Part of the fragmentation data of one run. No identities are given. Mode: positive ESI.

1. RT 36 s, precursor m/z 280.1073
84.0293 ... 9
84.0480 ... 16
103.0661 ... 10
104.0550 ... 40
116.0562 ... 8
130.0513 ... 15
131.0522 ... 11
132.0689 ... 9
133.0313 ... 35
135.0253 ... 9
136.0748 ... 19
149.0219 ... 17
150.0579 ... 100
151.0600 ... 16
152.0509 ... 13
180.0637 ... 9
182.0784 ... 8
189.0379 ... 8
189.0800 ... 10
252.0634 ... 11
254.0765 ... 9
262.0743 ... 23

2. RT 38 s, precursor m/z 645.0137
233.9394 ... 25
245.0177 ... 24
308.9448 ... 22
312.0538 ... 21
341.9330 ... 27
354.9961 ... 43
365.3211 ... 25
366.0001 ... 19
384.9204 ... 24
426.0714 ... 19
445.1155 ... 21
454.1336 ... 31
457.9738 ... 23
462.5493 ... 27
466.0448 ... 28
485.2715 ... 22
562.0271 ... 21
584.3049 ... 23
628.1370 ... 20
641.4752 ... 33
641.5158 ... 20
645.0083 ... 100

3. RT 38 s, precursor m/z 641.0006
80.0504 ... 39
100.0754 ... 35
115.0379 ... 41
126.0562 ... 65
177.1740 ... 32
244.0598 ... 34
268.0980 ... 39
269.1182 ... 41
273.3150 ... 36
289.9611 ... 31
345.0445 ... 38
360.8791 ... 34
420.1336 ... 41
431.9485 ... 38
462.1793 ... 32
463.7548 ... 38
481.0982 ... 51
481.9636 ... 34
497.1846 ... 38
518.0106 ... 34
602.0155 ... 100
641.0029 ... 80

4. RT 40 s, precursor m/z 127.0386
84.0465 ... 5
84.9613 ... 100
97.9917 ... 8
102.9700 ... 11
105.0020 ... 7
110.0373 ... 8
112.0776 ... 5
125.0475 ... 10
127.0405 ... 97

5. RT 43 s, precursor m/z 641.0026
207.9765 ... 28
212.8936 ... 24
213.9819 ... 22
238.9767 ... 29
266.9271 ... 22
269.7635 ... 25
298.9887 ... 26
300.0371 ... 23
306.8918 ... 22
342.0517 ... 29
350.0406 ... 23
372.9869 ... 27
377.2857 ... 22
461.9565 ... 25
491.0266 ... 26
492.9025 ... 30
512.0020 ... 23
518.0851 ... 25
540.0100 ... 25
602.0207 ... 66
622.0248 ... 25
641.0067 ... 100

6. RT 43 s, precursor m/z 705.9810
89.1084 ... 9
168.9816 ... 7
331.2165 ... 6
349.0887 ... 6
356.0685 ... 8
410.3023 ... 8
426.9851 ... 7
429.9362 ... 8
442.4656 ... 8
447.3684 ... 8
487.0207 ... 6
488.9744 ... 7
509.9578 ... 7
601.9924 ... 7
602.0283 ... 8
622.0261 ... 6
644.0122 ... 100
645.0010 ... 10
649.9854 ... 7
685.9627 ... 9
687.3265 ... 8
705.9813 ... 18

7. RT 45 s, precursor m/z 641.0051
241.0484 ... 28
278.9065 ... 36
296.0974 ... 41
300.9519 ... 24
331.0092 ... 22
337.0995 ... 23
365.9500 ... 32
374.9464 ... 26
387.0685 ... 30
418.2262 ... 24
428.1094 ... 31
455.0375 ... 22
460.0046 ... 27
515.4645 ... 25
576.8928 ... 22
582.0106 ... 47
582.8465 ... 27
602.0279 ... 23
610.6033 ... 29
622.0308 ... 36
637.9741 ... 30
640.9980 ... 100

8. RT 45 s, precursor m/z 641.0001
189.9597 ... 14
257.0435 ... 19
265.0094 ... 19
265.9352 ... 17
269.0416 ... 17
290.9404 ... 22
305.9471 ... 14
378.9578 ... 17
452.9241 ... 17
456.8265 ... 15
465.3662 ... 15
517.9576 ... 16
547.9495 ... 18
551.0252 ... 16
552.7488 ... 16
593.4398 ... 17
602.0219 ... 41
603.0305 ... 33
621.9940 ... 18
622.0434 ... 47
628.0272 ... 17
640.9969 ... 100

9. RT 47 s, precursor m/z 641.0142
186.9610 ... 19
204.0810 ... 35
245.9334 ... 23
253.7506 ... 30
289.9984 ... 18
330.0035 ... 21
409.7414 ... 22
434.5267 ... 24
449.9524 ... 21
466.0590 ... 19
472.0413 ... 21
479.1973 ... 21
532.2798 ... 21
555.0544 ... 29
575.5268 ... 19
602.0305 ... 92
603.0170 ... 25
617.9803 ... 32
618.2457 ... 27
618.9039 ... 19
630.4923 ... 30
641.0055 ... 100

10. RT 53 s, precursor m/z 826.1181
146.0600 ... 17
188.0730 ... 8
189.0667 ... 7
205.0916 ... 25
224.9370 ... 5
249.0297 ... 5
344.2342 ... 6
393.9855 ... 7
478.9636 ... 7
557.9937 ... 6
621.9186 ... 5
622.0259 ... 100
622.9095 ... 4
623.0301 ... 6
644.0038 ... 4
677.9764 ... 4
710.9868 ... 5

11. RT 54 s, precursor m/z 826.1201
146.0615 ... 7
188.0699 ... 32
203.0474 ... 7
205.0946 ... 43
206.0991 ... 10
269.9315 ... 6
415.9388 ... 4
540.0078 ... 9
622.0305 ... 100
623.0287 ... 9

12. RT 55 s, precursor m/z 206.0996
118.0643 ... 13
132.0801 ... 4
143.0714 ... 7
144.0791 ... 11
146.0593 ... 36
147.0630 ... 4
159.0898 ... 8
170.0573 ... 4
188.0692 ... 100
189.0723 ... 13

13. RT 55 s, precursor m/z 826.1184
188.0704 ... 18
205.0955 ... 20
206.0945 ... 5
477.9807 ... 4
540.0052 ... 7
622.0263 ... 100
623.0311 ... 21

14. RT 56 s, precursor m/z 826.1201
188.0685 ... 24
203.0527 ... 6
205.0947 ... 27
477.9824 ... 4
540.0101 ... 10
621.9438 ... 4
622.0287 ... 100
623.0311 ... 17
624.0353 ... 5

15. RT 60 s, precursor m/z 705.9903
109.0754 ... 8
335.1314 ... 8
337.1165 ... 14
380.9537 ... 8
395.9501 ... 7
414.9556 ... 7
415.8938 ... 7
435.9540 ... 7
448.9295 ... 8
509.0927 ... 7
516.1288 ... 8
538.9439 ... 13
539.9667 ... 10
546.3486 ... 7
560.3444 ... 7
602.0324 ... 38
602.9890 ... 8
622.0275 ... 12
641.0122 ... 9
644.0113 ... 100
645.0034 ... 12
662.0378 ... 8

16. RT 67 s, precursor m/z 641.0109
212.9173 ... 39
244.9673 ... 20
250.0324 ... 23
265.9572 ... 22
269.9312 ... 21
335.2180 ... 37
342.1175 ... 24
385.2830 ... 26
432.3408 ... 19
440.0324 ... 25
449.4851 ... 19
479.9778 ... 21
522.0075 ... 31
526.0573 ... 23
538.8853 ... 19
558.4618 ... 22
572.5419 ... 21
578.8836 ... 25
580.9774 ... 21
601.9403 ... 19
602.0281 ... 40
641.0069 ... 100

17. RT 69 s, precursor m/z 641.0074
125.9780 ... 25
135.0123 ... 16
165.9998 ... 16
227.0547 ... 15
234.9121 ... 21
262.9824 ... 18
269.9960 ... 21
304.1624 ... 18
370.0615 ... 20
382.9789 ... 18
383.7786 ... 18
405.8466 ... 21
413.9560 ... 16
460.8437 ... 18
541.9987 ... 25
545.9106 ... 19
575.1000 ... 21
602.0231 ... 68
617.9698 ... 16
622.0273 ... 23
633.8928 ... 20
641.0074 ... 100

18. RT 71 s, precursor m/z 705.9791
190.7684 ... 9
203.0210 ... 7
204.9657 ... 7
295.2010 ... 8
406.0316 ... 6
409.0280 ... 7
414.8344 ... 9
414.9964 ... 8
421.4619 ... 7
449.0650 ... 8
449.1619 ... 6
547.0551 ... 9
556.3010 ... 13
562.0161 ... 8
562.5709 ... 7
579.9108 ... 7
589.0432 ... 12
596.0422 ... 6
643.8888 ... 9
644.0136 ... 100
645.0092 ... 12
685.9376 ... 7

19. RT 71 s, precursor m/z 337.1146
83.0224 ... 35
118.0648 ... 30
130.0680 ... 100
149.0131 ... 46
152.0659 ... 35
154.8120 ... 35
162.0434 ... 49
174.0510 ... 40
194.1248 ... 42
207.0208 ... 53
224.8104 ... 46
251.0255 ... 35
256.9179 ... 33
259.0252 ... 39
261.8915 ... 40
274.9931 ... 53
285.0100 ... 40
294.8908 ... 30
308.1187 ... 39
313.1894 ... 37
313.2105 ... 35
331.2164 ... 39

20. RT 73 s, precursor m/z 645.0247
146.0133 ... 49
194.0399 ... 49
261.0053 ... 77
287.9534 ... 80
365.8059 ... 67
386.2954 ... 64
421.0057 ... 64
450.9695 ... 51
512.8990 ... 64
516.7345 ... 100
521.2813 ... 80
531.4933 ... 82
546.8072 ... 59
554.1939 ... 85
557.4796 ... 62
557.9314 ... 51
602.0015 ... 51
602.3610 ... 67
603.0296 ... 67
607.0466 ... 54
622.0079 ... 62
641.5020 ... 90

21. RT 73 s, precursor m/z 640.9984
167.1176 ... 30
167.9990 ... 21
171.1133 ... 20
202.0913 ... 19
237.9112 ... 27
240.1035 ... 23
271.9297 ... 24
282.0193 ... 21
415.9630 ... 32
419.2840 ... 23
439.1823 ... 23
475.9864 ... 20
506.9185 ... 21
516.9562 ... 20
528.0077 ... 25
528.1927 ... 29
538.0196 ... 37
562.0071 ... 20
562.8690 ... 20
573.1741 ... 22
602.0212 ... 93
641.0007 ... 100

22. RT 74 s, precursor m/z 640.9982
231.0327 ... 28
263.9485 ... 22
277.2801 ... 39
287.9974 ... 35
338.1830 ... 23
349.9689 ... 21
383.0859 ... 22
392.6768 ... 26
420.4164 ... 43
423.4922 ... 34
451.8922 ... 27
466.9482 ... 34
487.4375 ... 31
517.9986 ... 24
525.9878 ... 36
539.9931 ... 24
562.0097 ... 31
586.0024 ... 29
602.0198 ... 100
604.0344 ... 30
622.0202 ... 29
640.9902 ... 75

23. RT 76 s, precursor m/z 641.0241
201.0466 ... 23
211.9299 ... 18
228.9122 ... 32
256.9977 ... 23
272.9922 ... 21
312.9448 ... 37
313.2017 ... 23
338.0132 ... 23
355.0140 ... 44
421.0123 ... 20
422.0812 ... 25
505.0160 ... 23
521.0250 ... 21
559.8762 ... 23
560.9244 ... 21
565.6196 ... 18
567.9865 ... 24
568.8706 ... 18
582.0158 ... 18
587.8398 ... 27
590.0012 ... 20
602.0179 ... 100

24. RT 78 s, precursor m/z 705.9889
157.0138 ... 8
223.0157 ... 6
251.0208 ... 8
337.1946 ... 6
438.3742 ... 6
461.9440 ... 11
500.8245 ... 7
523.0276 ... 6
523.1583 ... 7
556.9609 ... 6
571.5520 ... 8
582.9189 ... 6
602.0211 ... 6
618.3836 ... 7
624.4978 ... 6
642.3911 ... 7
644.0056 ... 100
645.0121 ... 20
649.2393 ... 5
683.4804 ... 6
685.9636 ... 10
705.9866 ... 25

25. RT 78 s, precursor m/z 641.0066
165.0157 ... 52
192.0833 ... 25
207.9457 ... 23
227.9515 ... 25
266.9688 ... 26
276.8923 ... 21
295.1876 ... 24
348.9059 ... 28
355.2102 ... 25
390.9966 ... 29
436.9755 ... 24
441.9071 ... 24
472.1303 ... 29
476.0322 ... 26
479.9676 ... 31
525.5497 ... 24
529.5624 ... 31
531.5345 ... 22
540.0377 ... 25
546.0516 ... 27
602.0231 ... 37
641.0102 ... 100

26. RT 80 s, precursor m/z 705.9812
169.1851 ... 5
232.9141 ... 7
274.9302 ... 6
339.2221 ... 6
343.9573 ... 11
397.4281 ... 5
402.9767 ... 5
440.7160 ... 7
479.9891 ... 7
505.5808 ... 7
531.9932 ... 5
533.0840 ... 6
539.3290 ... 6
539.9932 ... 5
590.9611 ... 6
622.0363 ... 5
630.5152 ... 5
644.0125 ... 100
645.0297 ... 25
647.0178 ... 5
682.8727 ... 8
705.9773 ... 30

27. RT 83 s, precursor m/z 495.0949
147.0123 ... 11
183.0360 ... 6
185.0052 ... 9
202.0437 ... 11
229.0113 ... 7
239.2380 ... 8
245.0104 ... 11
245.0357 ... 28
263.0344 ... 15
285.9992 ... 6
287.0413 ... 7
293.9508 ... 8
310.0524 ... 8
344.0467 ... 7
361.0569 ... 100
363.0636 ... 6
380.0452 ... 7
415.4538 ... 8
428.9521 ... 10
437.9886 ... 9
450.4966 ... 7
492.2272 ... 8

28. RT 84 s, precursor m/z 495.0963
165.0202 ... 5
169.0091 ... 6
201.0443 ... 5
219.0566 ... 5
226.8223 ... 7
226.9636 ... 7
227.0265 ... 9
244.9664 ... 6
245.0400 ... 29
245.9792 ... 8
255.0076 ... 7
258.9898 ... 6
301.0495 ... 5
312.0635 ... 5
320.0870 ... 6
331.2172 ... 7
361.0601 ... 100
362.0572 ... 12
369.9983 ... 7
404.7794 ... 5
405.0094 ... 6
465.2570 ... 5

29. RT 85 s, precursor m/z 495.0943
140.0677 ... 4
169.0441 ... 4
209.0114 ... 6
227.0240 ... 12
245.0346 ... 18
263.0463 ... 7
264.0560 ... 7
312.9303 ... 4
331.2092 ... 8
343.0399 ... 7
345.0528 ... 5
347.0728 ... 6
361.0188 ... 7
361.0601 ... 100
362.0693 ... 16
363.0589 ... 7
384.0631 ... 6
435.2621 ... 8
447.2511 ... 5

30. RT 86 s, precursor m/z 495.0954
148.0140 ... 7
154.9939 ... 8
164.0707 ... 11
165.0221 ... 7
183.0399 ... 14
202.0200 ... 9
203.0220 ... 7
227.0180 ... 14
245.0301 ... 52
246.0427 ... 7
343.0604 ... 9
345.0457 ... 11
353.1483 ... 7
361.0572 ... 100
362.0625 ... 14
363.0181 ... 7
376.9708 ... 8
384.0883 ... 7
398.9186 ... 7
408.4478 ... 10
466.9969 ... 9
469.9840 ... 7

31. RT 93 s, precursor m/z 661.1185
202.0198 ... 12
210.0409 ... 10
210.0639 ... 7
220.0303 ... 8
238.0386 ... 9
246.0090 ... 9
252.0075 ... 7
254.0243 ... 7
256.0480 ... 17
264.0158 ... 17
282.0251 ... 26
302.7384 ... 8
305.0493 ... 7
349.0786 ... 9
453.0607 ... 100
454.0627 ... 16
455.0479 ... 8
471.0729 ... 32
472.0710 ... 12
561.9879 ... 7
606.4303 ... 8
622.0230 ... 8

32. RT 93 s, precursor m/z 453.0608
140.0673 ... 10
192.0312 ... 15
210.0440 ... 10
230.0360 ... 8
238.0384 ... 6
239.0165 ... 6
239.0371 ... 7
246.0179 ... 6
254.0333 ... 13
264.0209 ... 17
281.9236 ... 8
281.9886 ... 6
282.0238 ... 71
284.0308 ... 7
294.9862 ... 10
300.0356 ... 13
349.7472 ... 7
358.9497 ... 7
366.9963 ... 6
372.0584 ... 11
396.7032 ... 6
453.0590 ... 100

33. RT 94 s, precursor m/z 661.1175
162.0583 ... 15
190.0490 ... 18
202.0146 ... 11
220.0280 ... 15
246.0034 ... 10
256.0509 ... 18
264.0172 ... 34
273.0186 ... 13
282.0269 ... 100
300.0319 ... 11
359.0434 ... 13
376.0355 ... 13
446.0526 ... 11
453.0588 ... 90
454.0620 ... 38
471.0248 ... 13
471.0721 ... 71
472.0470 ... 15
473.0722 ... 12
525.9515 ... 15
558.0283 ... 12
641.0056 ... 11

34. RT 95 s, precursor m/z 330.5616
95.0858 ... 8
142.0695 ... 8
162.0545 ... 100
167.0607 ... 13
174.0252 ... 9
190.0120 ... 11
190.0483 ... 45
205.9939 ... 9
208.0597 ... 28
225.0050 ... 10
228.8651 ... 9
236.0208 ... 13
238.0340 ... 27
255.0285 ... 8
256.0445 ... 16
261.0629 ... 9
264.0124 ... 16
281.9701 ... 9
282.0261 ... 77
294.8574 ... 9
296.0113 ... 8
300.0466 ... 15

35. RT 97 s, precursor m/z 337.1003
103.0546 ... 6
107.0507 ... 6
129.0530 ... 5
130.0686 ... 12
143.0829 ... 5
149.0919 ... 6
165.1243 ... 6
188.1699 ... 5
197.9879 ... 6
206.1134 ... 37
222.9875 ... 6
223.0062 ... 5
226.9678 ... 7
282.0274 ... 11
292.9648 ... 8
314.9154 ... 6
319.2022 ... 6
325.1064 ... 6
331.1981 ... 7
332.8764 ... 6
335.0443 ... 6
337.1024 ... 100

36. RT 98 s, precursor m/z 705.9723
169.9499 ... 6
238.0343 ... 5
264.0115 ... 5
282.0251 ... 5
315.0602 ... 8
350.9311 ... 5
384.9276 ... 5
393.0316 ... 11
427.9423 ... 5
448.3818 ... 6
451.8167 ... 5
457.6906 ... 5
473.3330 ... 7
479.3590 ... 6
602.0060 ... 6
607.9322 ... 5
622.0082 ... 6
622.0532 ... 7
644.0118 ... 100
645.0067 ... 14
653.2977 ... 5
705.9766 ... 26

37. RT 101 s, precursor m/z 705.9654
176.0028 ... 8
181.0612 ... 8
235.1064 ... 6
337.0850 ... 6
348.0589 ... 7
369.0596 ... 7
454.0051 ... 8
479.5221 ... 8
553.8809 ... 7
556.4434 ... 7
563.2579 ... 7
602.0283 ... 13
608.5081 ... 7
615.3570 ... 7
622.0226 ... 10
623.0151 ... 8
643.9324 ... 6
644.0116 ... 100
644.0936 ... 6
644.9489 ... 6
645.0175 ... 18
705.9736 ... 18

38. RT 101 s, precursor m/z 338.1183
107.0477 ... 27
121.0583 ... 22
130.0652 ... 100
139.0588 ... 22
146.0579 ... 36
146.0831 ... 23
190.9933 ... 27
204.0792 ... 23
210.1610 ... 24
273.2671 ... 27
276.1036 ... 22
280.0991 ... 30
286.1147 ... 22
296.9122 ... 29
298.0433 ... 24
313.1192 ... 23
314.9449 ... 21
316.9787 ... 25
324.1772 ... 25
331.2118 ... 47
332.2366 ... 22
336.2371 ... 23

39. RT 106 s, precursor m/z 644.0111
209.0707 ... 2
253.7717 ... 2
359.2469 ... 2
430.9771 ... 2
457.9993 ... 2
471.9308 ... 2
501.2647 ... 2
505.4885 ... 2
517.9136 ... 2
518.5851 ... 2
541.6715 ... 2
543.0365 ... 2
580.5841 ... 2
582.0328 ... 2
597.0424 ... 2
602.0195 ... 4
637.9153 ... 2
640.9976 ... 10
641.1158 ... 3
641.4984 ... 3
641.5595 ... 3
644.0093 ... 100

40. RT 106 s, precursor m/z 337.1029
84.0810 ... 4
85.1046 ... 4
113.0255 ... 3
137.1073 ... 5
163.0399 ... 4
193.0163 ... 3
200.0675 ... 4
207.0303 ... 4
246.0444 ... 4
262.0381 ... 3
266.1104 ... 4
275.0458 ... 3
276.9897 ... 5
277.1255 ... 4
279.0292 ... 3
292.1967 ... 3
318.2156 ... 3
319.1742 ... 3
331.2148 ... 6
332.0988 ... 3
335.1426 ... 5
337.1042 ... 100

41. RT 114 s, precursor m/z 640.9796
178.1049 ... 27
236.0254 ... 31
247.0173 ... 24
252.9606 ... 27
387.0011 ... 26
392.2026 ... 29
393.9738 ... 24
401.6669 ... 31
426.4530 ... 25
479.5808 ... 26
493.2887 ... 28
528.9327 ... 26
551.5881 ... 25
559.8334 ... 32
564.4886 ... 28
602.0203 ... 100
603.0209 ... 37
611.0363 ... 33
616.8570 ... 33
622.0319 ... 61
630.6050 ... 24
638.9728 ... 35

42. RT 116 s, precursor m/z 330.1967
86.1015 ... 40
98.0570 ... 21
110.0728 ... 45
126.0556 ... 41
127.0579 ... 15
149.0614 ... 19
156.0754 ... 100
167.1154 ... 23
182.9617 ... 19
183.1465 ... 80
206.9926 ... 18
211.1351 ... 55
225.1246 ... 27
250.0121 ... 19
274.1558 ... 28
280.9852 ... 22
283.0127 ... 16
294.1816 ... 21
303.9523 ... 18
313.1887 ... 34
314.0841 ... 18
330.1923 ... 61

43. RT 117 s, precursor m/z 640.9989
249.0230 ... 13
331.9377 ... 12
356.4162 ... 11
368.9935 ... 10
384.9846 ... 16
429.3446 ... 12
436.1281 ... 18
437.9504 ... 12
454.0587 ... 12
478.0335 ... 10
486.4983 ... 13
488.9173 ... 13
494.0194 ... 15
522.5705 ... 13
540.0104 ... 11
545.0627 ... 12
562.4519 ... 12
574.4375 ... 12
602.0106 ... 24
603.0087 ... 10
622.0272 ... 22
641.0007 ... 100

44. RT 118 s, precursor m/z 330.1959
86.0986 ... 72
97.0991 ... 10
110.0729 ... 17
120.0803 ... 12
126.0608 ... 11
155.1577 ... 13
156.0783 ... 100
158.0653 ... 14
167.0689 ... 12
167.1095 ... 11
183.1408 ... 24
195.1110 ... 32
211.1415 ... 29
225.1320 ... 34
234.9914 ... 14
255.1429 ... 40
265.1225 ... 16
274.0656 ... 11
274.1596 ... 43
294.1739 ... 15
312.2021 ... 22
330.1987 ... 59

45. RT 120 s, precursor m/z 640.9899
209.9397 ... 24
212.8920 ... 22
248.9792 ... 32
288.0096 ... 28
296.0406 ... 30
320.9886 ... 29
335.3228 ... 25
341.2184 ... 22
436.0044 ... 29
473.9213 ... 24
508.5467 ... 38
529.5120 ... 31
541.7985 ... 30
547.3040 ... 36
559.2796 ... 24
582.0356 ... 28
588.5587 ... 28
597.9578 ... 31
601.3168 ... 30
602.0279 ... 100
603.0384 ... 24
623.0371 ... 44

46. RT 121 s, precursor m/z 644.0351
126.0617 ... 24
157.0506 ... 23
187.9623 ... 22
194.9655 ... 36
216.0637 ... 21
268.9862 ... 21
271.0092 ... 24
352.9992 ... 27
364.4243 ... 21
407.1916 ... 34
417.1057 ... 21
427.8148 ... 23
442.3720 ... 27
512.5118 ... 31
518.0055 ... 50
520.9890 ... 22
583.0159 ... 33
592.0769 ... 24
602.0247 ... 72
611.9934 ... 32
641.0053 ... 100
642.0471 ... 32

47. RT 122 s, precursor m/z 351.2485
107.0491 ... 18
143.0469 ... 5
150.0603 ... 5
160.8784 ... 11
165.0009 ... 5
165.0503 ... 7
171.0021 ... 6
175.0699 ... 9
176.0745 ... 7
206.1148 ... 100
207.1235 ... 25
257.0705 ... 6
269.9149 ... 7
287.1589 ... 10
291.1517 ... 6
311.2939 ... 6
327.6994 ... 11
329.8777 ... 6
333.2263 ... 11
339.0061 ... 9
348.0060 ... 6
351.2505 ... 34

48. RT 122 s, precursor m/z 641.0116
126.0526 ... 18
314.9178 ... 18
378.0090 ... 21
400.1125 ... 22
401.3404 ... 21
452.0879 ... 36
463.5135 ... 19
488.3836 ... 27
493.7369 ... 21
518.0101 ... 21
537.8171 ... 26
538.9954 ... 22
539.8500 ... 25
542.0182 ... 42
579.6568 ... 22
584.8647 ... 20
602.0203 ... 100
605.9906 ... 35
622.0358 ... 21
630.9818 ... 21
639.3303 ... 22
641.0052 ... 97

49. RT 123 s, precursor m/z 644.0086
189.0091 ... 2
267.9385 ... 3
316.1142 ... 2
348.2547 ... 3
382.0593 ... 2
420.0492 ... 3
430.1506 ... 3
431.0476 ... 2
449.2617 ... 3
455.9870 ... 6
478.1109 ... 2
483.2443 ... 3
504.5474 ... 3
534.5386 ... 2
580.6445 ... 3
584.3994 ... 3
602.0334 ... 5
603.1849 ... 4
637.3156 ... 2
641.0043 ... 17
641.5099 ... 6
644.0103 ... 100

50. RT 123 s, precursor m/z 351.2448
84.9597 ... 6
96.9210 ... 5
112.1139 ... 8
120.0788 ... 7
137.0644 ... 5
148.0802 ... 7
149.0582 ... 12
193.0783 ... 7
204.0978 ... 7
206.1168 ... 100
223.0333 ... 5
233.1020 ... 7
257.0454 ... 5
274.8565 ... 6
309.6761 ... 6
310.0434 ... 6
321.9872 ... 6
330.9702 ... 5
338.9842 ... 5
348.0221 ... 7
349.1765 ... 11
351.2449 ... 28

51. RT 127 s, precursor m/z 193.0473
117.0610 ... 10
132.0476 ... 6
133.0352 ... 13
133.0998 ... 13
134.0277 ... 6
135.0435 ... 20
146.0583 ... 100
147.0619 ... 10
149.1062 ... 6
160.9998 ... 8
161.0274 ... 6
163.0022 ... 6
168.9790 ... 6
170.9775 ... 8
174.0517 ... 31
174.9450 ... 7

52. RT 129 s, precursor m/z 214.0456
104.0192 ... 10
162.0043 ... 7
164.0104 ... 6
214.0456 ... 100

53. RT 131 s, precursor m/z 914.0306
132.9865 ... 12
292.0835 ... 9
292.9055 ... 9
293.0143 ... 100
295.0077 ... 12
311.0333 ... 9
333.0713 ... 8
335.0357 ... 9
349.2574 ... 10
381.1614 ... 11
492.9407 ... 12
504.1792 ... 10
525.6098 ... 8
541.6668 ... 11
585.3063 ... 15
592.3744 ... 9
622.0200 ... 17
638.3674 ... 9
658.4168 ... 11
725.6478 ... 8
732.0513 ... 8
776.5306 ... 11

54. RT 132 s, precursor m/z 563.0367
271.0287 ... 16
293.0107 ... 100
294.0074 ... 6
295.0100 ... 12
311.0233 ... 4
313.0681 ... 4
344.9948 ... 5
363.0236 ... 4
447.2365 ... 5
548.8718 ... 4

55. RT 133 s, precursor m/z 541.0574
116.0264 ... 5
156.0114 ... 48
157.0125 ... 9
271.0299 ... 100
272.0323 ... 11
273.0273 ... 5
507.9829 ... 4
538.2836 ... 4

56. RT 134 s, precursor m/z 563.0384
178.0591 ... 4
265.0130 ... 6
271.0240 ... 8
293.0113 ... 100
294.0111 ... 12
295.0076 ... 17
310.9747 ... 6
311.0225 ... 5
313.0693 ... 5
326.9861 ... 5
330.1996 ... 5
345.0061 ... 7
474.0201 ... 4
480.1700 ... 6
560.1372 ... 4

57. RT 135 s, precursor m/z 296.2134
84.0830 ... 7
86.0997 ... 4
88.0768 ... 4
104.0516 ... 4
108.0439 ... 3
114.0936 ... 4
116.0721 ... 10
145.1044 ... 8
155.1365 ... 4
158.1174 ... 23
166.1520 ... 5
183.0134 ... 6
196.1114 ... 4
232.8537 ... 3
238.1694 ... 4
247.0837 ... 5
266.1088 ... 5
271.0310 ... 3
278.9044 ... 3
280.2222 ... 3
292.1193 ... 5
296.2135 ... 100

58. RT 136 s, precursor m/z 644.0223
90.9772 ... 21
137.0574 ... 17
167.0911 ... 23
247.9330 ... 20
260.9301 ... 22
264.1239 ... 18
279.0356 ... 17
292.8692 ... 17
305.9851 ... 18
326.9901 ... 28
352.1974 ... 20
366.1136 ... 23
405.9029 ... 18
463.9728 ... 21
481.9531 ... 18
511.0277 ... 18
530.5210 ... 22
562.0144 ... 18
601.9711 ... 34
602.0301 ... 66
641.0037 ... 100
641.5134 ... 18

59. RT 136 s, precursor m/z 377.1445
85.0317 ... 8
89.0618 ... 10
99.0436 ... 7
116.0743 ... 8
116.9858 ... 9
119.9888 ... 10
131.0891 ... 9
169.0990 ... 9
170.0686 ... 14
172.0891 ... 30
200.0765 ... 9
212.9145 ... 11
216.0745 ... 15
228.0556 ... 9
243.0555 ... 11
243.0852 ... 99
266.0333 ... 7
295.0556 ... 9
310.0059 ... 7
334.1023 ... 8
353.1403 ... 10
377.1402 ... 100

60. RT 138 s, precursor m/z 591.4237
116.1089 ... 7
119.0865 ... 6
138.1263 ... 4
158.1163 ... 45
158.9940 ... 5
174.1261 ... 5
203.0632 ... 5
263.0725 ... 4
270.0700 ... 5
309.1364 ... 4
313.2094 ... 7
322.0858 ... 6
343.0811 ... 12
344.0877 ... 6
380.9588 ... 5
409.9475 ... 5
417.3063 ... 8
434.3087 ... 6
474.1019 ... 5
564.7148 ... 5
573.4045 ... 6
591.4180 ... 100

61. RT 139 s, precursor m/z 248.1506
83.0894 ... 6
112.1141 ... 13
119.0490 ... 8
129.1516 ... 6
155.1154 ... 47
156.1166 ... 11
173.0668 ... 6
190.0924 ... 6
197.1038 ... 7
197.1232 ... 7
203.2214 ... 6
206.1126 ... 9
210.0653 ... 13
211.0700 ... 5
217.0578 ... 6
225.0504 ... 8
225.0893 ... 100
226.0959 ... 20
227.1481 ... 6
229.2023 ... 76
240.1414 ... 10
248.1545 ... 91

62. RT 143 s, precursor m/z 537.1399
187.0099 ... 10
192.9945 ... 7
195.0272 ... 7
204.9881 ... 7
205.0190 ... 26
223.0273 ... 81
227.0640 ... 8
241.0356 ... 100
242.0417 ... 11
259.0395 ... 9
261.0384 ... 7
297.1235 ... 8
370.9690 ... 8
371.0790 ... 44
372.0812 ... 17
373.0746 ... 10
387.1337 ... 7
389.0909 ... 95
390.0952 ... 15
427.0479 ... 7
437.5299 ... 7
534.6841 ... 7

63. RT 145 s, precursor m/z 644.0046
190.0895 ... 5
213.0954 ... 5
241.0337 ... 6
245.9311 ... 5
272.9353 ... 6
352.0813 ... 6
384.8953 ... 5
420.1093 ... 5
429.7322 ... 5
435.9708 ... 5
450.9502 ... 6
537.9929 ... 7
540.0123 ... 5
545.9502 ... 6
549.9099 ... 7
578.5075 ... 6
591.5396 ... 6
599.5188 ... 5
602.0276 ... 11
640.7832 ... 9
641.0051 ... 10
644.0137 ... 100

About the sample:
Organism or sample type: Homo sapiens
Instrument: impact
Material: feces
Clinical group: healthy
Method: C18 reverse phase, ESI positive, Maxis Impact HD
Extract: ethanol-water (9:1)
Time: day 12
Data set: Malawi Legume Study
